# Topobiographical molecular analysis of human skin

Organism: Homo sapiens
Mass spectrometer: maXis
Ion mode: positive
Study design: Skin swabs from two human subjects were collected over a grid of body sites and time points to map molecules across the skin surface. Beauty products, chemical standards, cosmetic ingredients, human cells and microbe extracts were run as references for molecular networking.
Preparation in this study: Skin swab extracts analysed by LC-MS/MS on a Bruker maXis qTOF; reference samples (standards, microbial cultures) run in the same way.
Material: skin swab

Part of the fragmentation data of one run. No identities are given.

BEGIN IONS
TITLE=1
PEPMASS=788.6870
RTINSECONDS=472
133.0853 39
177.1118 36
221.1392 21
313.3103 24
357.3353 15
365.1334 19
463.2680 17
547.3218 15
771.5818 100
772.5819 47
END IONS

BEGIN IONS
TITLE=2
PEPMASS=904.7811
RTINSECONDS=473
115.1164 32
153.1322 20
173.1536 89
231.1926 100
257.1329 21
289.2361 31
463.2701 30
485.2518 24
887.6608 60
888.6748 44
END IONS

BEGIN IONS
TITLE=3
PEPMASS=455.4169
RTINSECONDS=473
133.0882 21
151.0945 21
231.0542 14
233.1716 20
239.1502 14
239.2329 19
239.2558 14
313.2720 19
361.3296 100
453.3262 19
END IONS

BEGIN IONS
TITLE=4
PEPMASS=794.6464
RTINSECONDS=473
134.1086 85
139.0720 75
169.1626 65
357.2830 68
449.3237 85
451.3362 65
462.2233 72
485.2514 100
773.5942 65
791.5576 68
END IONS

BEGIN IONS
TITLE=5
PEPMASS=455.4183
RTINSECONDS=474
97.1026 31
121.1058 29
151.1472 18
199.1323 36
219.1378 19
232.1897 20
239.2364 30
361.3306 100
413.3704 27
453.3460 21
END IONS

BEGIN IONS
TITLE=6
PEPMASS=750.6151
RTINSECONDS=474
221.1349 72
261.1082 51
362.2311 57
433.3031 55
538.4799 49
729.5392 59
746.5882 70
747.4822 83
747.5953 100
748.6009 55
END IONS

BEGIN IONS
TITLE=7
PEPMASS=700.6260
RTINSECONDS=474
133.0863 14
177.1112 34
221.1402 12
265.1620 13
313.3090 24
357.3297 13
459.2719 13
683.5323 100
684.5358 39
685.5308 17
END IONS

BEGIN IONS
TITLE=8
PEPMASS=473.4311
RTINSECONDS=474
143.1083 12
203.1858 12
217.1423 29
239.2368 14
313.2743 40
455.3730 100
456.3777 37
457.3847 13
471.3440 12
471.3720 17
END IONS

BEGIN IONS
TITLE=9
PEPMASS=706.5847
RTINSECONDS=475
177.1117 8
357.3387 7
365.1358 100
366.1380 17
431.2247 6
685.5373 11
702.5610 23
703.5104 6
703.5654 24
704.5530 8
END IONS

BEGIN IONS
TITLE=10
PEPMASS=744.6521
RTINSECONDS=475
91.0516 26
221.1332 28
222.1443 29
297.1763 27
315.1295 26
725.5207 28
727.5596 100
728.5605 55
741.6234 29
742.5160 51
END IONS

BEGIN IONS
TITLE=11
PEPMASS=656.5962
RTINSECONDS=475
133.0845 17
177.1123 16
221.1370 11
265.1673 9
313.3107 17
353.2188 10
415.2538 14
639.5037 100
640.5102 35
641.5065 11
END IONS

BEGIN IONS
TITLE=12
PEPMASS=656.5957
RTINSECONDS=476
133.0860 20
177.1109 9
221.1392 10
265.1646 9
313.3076 15
357.3364 11
415.2528 16
639.5042 100
640.5068 52
641.5059 10
END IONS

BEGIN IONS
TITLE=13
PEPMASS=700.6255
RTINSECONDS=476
133.0861 19
177.1139 8
221.1369 10
265.1603 8
283.2569 7
313.3042 9
357.3392 12
683.5308 100
684.5314 27
685.5362 20
END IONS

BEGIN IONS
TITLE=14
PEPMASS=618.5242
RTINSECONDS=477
227.1300 46
265.1042 40
469.3442 38
490.3215 33
513.3617 34
599.4847 38
599.5279 34
615.5132 100
616.4370 32
616.5696 39
END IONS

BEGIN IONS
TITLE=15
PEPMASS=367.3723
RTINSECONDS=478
105.0705 13
130.0758 8
131.0850 9
133.1007 11
145.1007 22
147.1157 8
159.1162 21
241.1964 9
255.2067 9
365.1349 100
END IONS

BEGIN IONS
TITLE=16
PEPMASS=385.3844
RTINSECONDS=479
117.0695 22
133.1019 18
157.1036 16
159.1168 43
160.1139 16
173.1289 17
213.1622 21
245.1887 17
367.3352 100
368.3426 22
END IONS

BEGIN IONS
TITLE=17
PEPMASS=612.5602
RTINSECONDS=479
133.0868 25
159.1144 7
177.1109 10
221.1369 11
269.2830 10
313.3106 17
371.2264 24
595.4773 100
596.4819 37
597.4866 15
END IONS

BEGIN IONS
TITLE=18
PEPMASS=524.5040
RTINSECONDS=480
133.0860 10
177.1123 7
283.1753 21
284.1802 3
313.3098 10
357.3369 5
507.4258 100
508.4286 30
509.4293 6
END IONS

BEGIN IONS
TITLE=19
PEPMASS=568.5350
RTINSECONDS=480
133.0869 12
177.1122 10
221.1392 5
313.3100 9
327.2014 19
328.2027 3
357.3349 9
551.4518 100
552.4543 34
553.4572 8
END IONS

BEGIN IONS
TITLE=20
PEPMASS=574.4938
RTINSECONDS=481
194.0707 45
199.1307 47
226.2529 45
273.0261 45
283.0482 45
294.1779 45
337.1042 100
366.1356 71
425.3669 49
571.4019 71
END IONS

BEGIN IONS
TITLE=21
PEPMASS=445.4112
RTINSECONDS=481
145.1018 28
233.1494 18
251.1622 22
259.1692 18
287.1967 28
305.2059 20
391.3421 19
413.3373 100
427.3554 35
428.3592 29
END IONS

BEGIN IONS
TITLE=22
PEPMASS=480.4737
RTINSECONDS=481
133.0864 12
177.1125 5
239.1493 22
313.3099 5
463.4006 100
464.4031 25
465.4046 6
END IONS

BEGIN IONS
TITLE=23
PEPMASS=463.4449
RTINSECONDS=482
97.1005 12
133.0856 89
151.0965 24
177.1121 49
225.2569 16
239.1496 100
240.1529 23
269.2859 13
313.3103 30
357.3375 19
END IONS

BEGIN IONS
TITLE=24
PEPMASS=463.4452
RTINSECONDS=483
133.0860 90
151.0969 20
177.1139 32
195.1227 42
221.1378 17
239.1485 100
240.1479 19
313.3100 68
357.3366 26
419.3698 32
END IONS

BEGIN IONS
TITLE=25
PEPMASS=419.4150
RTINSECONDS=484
117.0912 7
133.0859 46
141.1615 6
151.0972 12
155.1781 6
177.1130 30
195.1229 100
196.1264 8
313.3122 10
376.3489 6
END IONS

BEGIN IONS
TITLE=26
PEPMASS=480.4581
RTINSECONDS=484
133.0856 19
141.1690 10
177.1132 15
227.1251 13
239.1462 34
358.3436 12
443.3459 11
463.3970 100
464.4029 35
465.3967 11
END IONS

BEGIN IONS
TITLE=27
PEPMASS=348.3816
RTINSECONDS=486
107.0706 100
108.0738 16
127.1498 8
155.1783 11
173.1371 8
176.9806 8
292.1927 9
331.3203 58
332.3206 21
333.3170 12
END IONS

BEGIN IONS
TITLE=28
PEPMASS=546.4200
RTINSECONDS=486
199.1473 6
239.1459 13
292.2131 7
449.3808 100
450.3886 19
451.2854 7
466.4094 42
468.4102 6
543.4055 13
544.4003 12
END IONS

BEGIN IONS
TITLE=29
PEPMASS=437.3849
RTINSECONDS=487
119.0837 66
172.1288 53
199.1488 51
213.1266 100
224.1611 53
232.1345 45
241.1596 54
389.2812 46
419.3665 65
421.3596 47
END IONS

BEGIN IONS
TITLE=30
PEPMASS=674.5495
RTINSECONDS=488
213.1118 36
227.1283 43
365.1320 24
383.2082 100
384.2106 27
401.2159 98
469.3501 43
483.3681 34
639.4479 57
640.4484 21
END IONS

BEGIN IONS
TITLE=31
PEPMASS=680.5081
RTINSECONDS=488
177.1103 11
199.1311 10
337.1043 47
338.1109 17
365.1355 100
366.1361 13
367.1470 15
603.4493 14
677.4339 14
678.4240 11
END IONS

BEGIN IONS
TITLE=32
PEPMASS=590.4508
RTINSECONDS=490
125.0585 12
177.1094 11
227.1058 11
283.1772 17
283.2588 17
493.4102 100
494.4106 36
510.4359 94
511.4370 47
587.4080 15
END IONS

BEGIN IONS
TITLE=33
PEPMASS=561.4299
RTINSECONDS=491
229.1269 48
231.1449 46
245.1319 76
252.1894 50
264.2468 44
374.2417 46
395.3563 50
412.3614 48
505.4050 46
559.4075 100
END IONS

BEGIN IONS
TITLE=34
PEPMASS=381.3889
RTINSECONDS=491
95.0843 30
105.0705 36
117.0688 44
133.1000 57
137.1299 27
145.1000 100
147.1167 29
159.1151 44
241.1964 26
255.2096 28
END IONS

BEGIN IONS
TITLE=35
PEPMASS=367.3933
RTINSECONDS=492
121.1036 3
139.1119 3
223.2036 4
250.1884 3
275.2713 4
331.3344 4
365.1364 100
365.1926 5
END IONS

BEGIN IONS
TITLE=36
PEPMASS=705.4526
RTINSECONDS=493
163.0740 15
365.1346 100
366.1392 31
497.3736 15
585.4340 92
586.4368 20
587.4391 28
603.4395 16
605.4597 20
703.5408 12
END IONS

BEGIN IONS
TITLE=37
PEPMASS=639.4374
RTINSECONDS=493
99.0441 4
295.1814 4
466.7574 4
556.4757 4
559.4179 100
560.4200 36
561.4190 11
562.4321 4
636.4718 4
637.4684 8
END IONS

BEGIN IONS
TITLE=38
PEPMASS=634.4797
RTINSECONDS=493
147.1201 8
299.2949 12
327.1933 8
537.4293 32
538.4500 11
554.4608 100
555.4688 35
557.4730 9
559.4174 41
632.4097 8
END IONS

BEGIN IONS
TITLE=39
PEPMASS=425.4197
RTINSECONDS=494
109.1000 41
189.1635 41
191.1804 42
203.1814 51
205.1954 79
207.1729 47
217.1944 76
231.2071 45
271.2398 44
407.3677 100
END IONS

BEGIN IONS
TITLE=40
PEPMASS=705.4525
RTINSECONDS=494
142.9413 17
239.0859 12
283.1152 14
287.1456 14
365.1330 40
366.1384 18
585.4316 100
586.4353 41
587.4412 16
703.5074 12
END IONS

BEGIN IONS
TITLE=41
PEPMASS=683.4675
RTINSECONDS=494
366.1424 11
413.2182 21
559.4201 15
598.4883 11
603.4442 100
604.4468 37
605.4474 10
651.4521 9
669.4579 12
670.4597 9
END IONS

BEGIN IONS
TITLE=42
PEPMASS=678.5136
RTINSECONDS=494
337.1032 28
365.1357 51
366.1385 12
581.4598 18
582.4610 9
598.4880 100
599.4934 52
600.4870 28
603.4438 32
675.4492 13
END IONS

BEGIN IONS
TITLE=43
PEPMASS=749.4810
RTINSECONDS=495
151.1163 20
221.0785 19
365.1380 30
629.4584 100
630.4633 28
631.4684 32
647.4832 30
648.4824 48
649.4737 46
747.4566 55
END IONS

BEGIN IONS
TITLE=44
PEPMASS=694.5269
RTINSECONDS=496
125.1004 41
135.0783 41
190.1215 42
211.0920 59
270.7061 44
691.4524 56
691.4942 67
692.4436 100
692.4926 73
692.5468 53
END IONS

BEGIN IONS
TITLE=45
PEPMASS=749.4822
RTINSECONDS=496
173.1531 9
337.1013 9
425.3295 10
585.4377 11
629.4581 100
630.4656 23
647.4746 11
648.4676 20
649.4747 12
747.4653 24
END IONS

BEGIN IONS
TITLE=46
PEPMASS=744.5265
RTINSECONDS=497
145.0978 6
309.2841 9
365.1314 9
469.2416 16
483.3606 6
629.4606 23
647.4703 100
648.4712 38
663.4352 6
742.5675 6
END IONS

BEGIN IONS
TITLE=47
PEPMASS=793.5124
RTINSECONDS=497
142.9421 21
239.0866 30
309.2798 25
337.1025 48
481.3719 24
673.4844 100
674.4860 44
692.5007 21
693.5130 29
791.5685 50
END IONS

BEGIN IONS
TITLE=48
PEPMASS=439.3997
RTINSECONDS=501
95.0857 59
105.0698 76
109.1009 74
111.0798 53
135.1176 64
147.1187 65
149.0981 76
163.1121 100
248.2391 62
437.3197 65
END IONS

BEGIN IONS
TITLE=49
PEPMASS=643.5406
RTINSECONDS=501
227.1272 47
245.1362 35
313.2744 57
369.2289 79
370.2270 23
387.2368 100
455.3744 41
483.3644 31
625.4659 91
626.4725 27
END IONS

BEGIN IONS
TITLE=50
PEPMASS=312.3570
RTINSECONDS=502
105.0313 65
105.0633 33
149.0598 100
155.1069 78
169.8849 36
195.1051 33
197.0987 42
278.1520 30
280.1752 30
310.3158 33
END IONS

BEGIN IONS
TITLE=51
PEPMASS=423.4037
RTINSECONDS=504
109.1007 71
121.1014 68
133.1019 67
137.1319 73
147.1195 68
203.1783 90
205.1935 78
217.1972 81
231.2088 94
245.1860 100
END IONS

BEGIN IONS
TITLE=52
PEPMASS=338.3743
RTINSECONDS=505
121.0992 51
137.1333 47
139.1489 30
149.1323 43
195.1690 35
213.2037 35
303.3058 56
304.3033 33
321.3108 100
322.3156 42
END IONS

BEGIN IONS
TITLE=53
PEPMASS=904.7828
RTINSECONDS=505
147.0428 71
163.1069 77
227.1208 74
245.9138 74
337.2836 84
349.2000 84
558.8313 74
901.5459 94
901.6238 100
902.6954 77
END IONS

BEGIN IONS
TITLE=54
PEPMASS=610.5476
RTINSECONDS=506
157.1093 60
269.2816 57
312.2461 68
397.4029 60
560.5059 66
592.5131 55
593.4563 100
596.5110 77
607.4460 62
608.4498 60
END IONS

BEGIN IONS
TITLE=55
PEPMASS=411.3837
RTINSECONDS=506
135.1167 77
137.1349 60
172.1236 56
196.1285 58
215.9178 77
228.1769 56
241.1973 60
395.3695 100
396.3663 79
409.3359 60
END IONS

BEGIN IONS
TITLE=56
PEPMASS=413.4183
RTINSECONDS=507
105.0701 19
145.0996 19
159.1169 46
161.1333 20
177.1258 19
233.2251 19
353.3194 19
395.3669 100
396.3699 47
411.3612 58
END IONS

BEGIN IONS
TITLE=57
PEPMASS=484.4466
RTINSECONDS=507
99.0429 9
129.0547 7
133.1012 8
151.1104 7
165.1243 8
175.1096 10
193.1227 32
195.1292 6
211.1324 100
212.1345 12
END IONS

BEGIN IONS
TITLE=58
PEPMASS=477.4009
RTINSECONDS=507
107.0865 46
127.1071 52
137.1349 54
167.1052 54
177.1235 46
261.0341 54
343.2877 66
353.2841 50
425.3829 54
443.3863 100
END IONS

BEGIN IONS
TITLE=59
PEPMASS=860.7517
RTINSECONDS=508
111.1175 61
113.0583 52
131.0727 57
478.3597 55
489.3621 70
518.3651 55
843.6461 100
857.5336 66
857.5959 66
857.6420 59
END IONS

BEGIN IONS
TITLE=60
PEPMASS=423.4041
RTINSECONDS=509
95.0845 17
133.0996 19
205.1944 24
217.1933 19
219.1744 53
220.1800 20
245.2256 17
327.2681 100
328.2704 29
339.2673 34
END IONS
